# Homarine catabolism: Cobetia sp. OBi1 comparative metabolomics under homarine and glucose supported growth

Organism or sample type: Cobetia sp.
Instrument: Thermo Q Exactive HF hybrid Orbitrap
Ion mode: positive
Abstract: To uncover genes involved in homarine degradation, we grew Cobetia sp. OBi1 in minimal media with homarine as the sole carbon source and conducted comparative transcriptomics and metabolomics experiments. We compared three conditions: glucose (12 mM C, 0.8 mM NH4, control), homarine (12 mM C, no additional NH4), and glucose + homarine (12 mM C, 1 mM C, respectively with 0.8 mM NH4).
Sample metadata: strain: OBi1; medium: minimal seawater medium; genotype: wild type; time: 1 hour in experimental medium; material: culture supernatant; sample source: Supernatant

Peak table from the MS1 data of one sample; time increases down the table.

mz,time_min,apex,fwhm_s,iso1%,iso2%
160.097,4.81,4.1e4,48,-,-
140.082,4.81,3.6e4,36,-,-
95.037,4.81,3.5e4,14,-,-
109.102,4.81,3.1e4,32,-,-
96.114,4.81,3.0e4,23,-,-
162.009,4.81,2.7e4,7,-,-
216.096,4.81,2.4e4,13,-,-
148.112,4.82,4.1e4,20,-,-
140.011,4.82,3.6e4,67,-,-
95.976,4.82,3.3e4,20,-,-
663.454,4.82,3.0e4,34,-,-
102.067,4.82,2.7e4,16,-,-
262.144,4.84,3.7e4,63,-,-
521.170,4.84,1.9e4,5,-,-
107.967,4.85,1.2e5,54,-,-
105.045,4.85,9.4e4,22,-,-
143.155,4.85,8.0e4,91,-,-
60.058,4.85,8.0e4,51,-,-
343.155,4.85,4.5e4,56,-,-
89.035,4.85,3.2e4,12,-,-
214.984,4.85,2.9e4,9,-,-
226.211,4.85,2.6e4,10,-,-
313.144,4.87,1.2e5,493,-,-
140.127,4.87,4.5e4,35,-,-
126.092,4.87,2.9e4,35,-,-
180.102,4.87,2.9e4,5,-,-
318.301,4.87,2.8e4,6,-,-
220.170,4.87,2.4e4,8,-,-
67.030,4.87,2.2e4,8,-,-
170.082,4.88,5.1e4,10,-,-
313.176,4.88,4.7e4,41,-,-
578.190,4.88,2.2e4,12,-,-
475.298,4.90,6.0e4,47,-,-
366.374,4.90,4.9e4,25,-,-
129.066,4.90,4.5e4,84,-,-
371.093,4.90,3.4e4,20,-,-
95.019,4.90,2.8e4,14,-,-
145.986,4.90,1.8e4,9,-,-
119.069,4.91,9.9e4,47,-,-
154.087,4.91,3.6e4,65,-,-
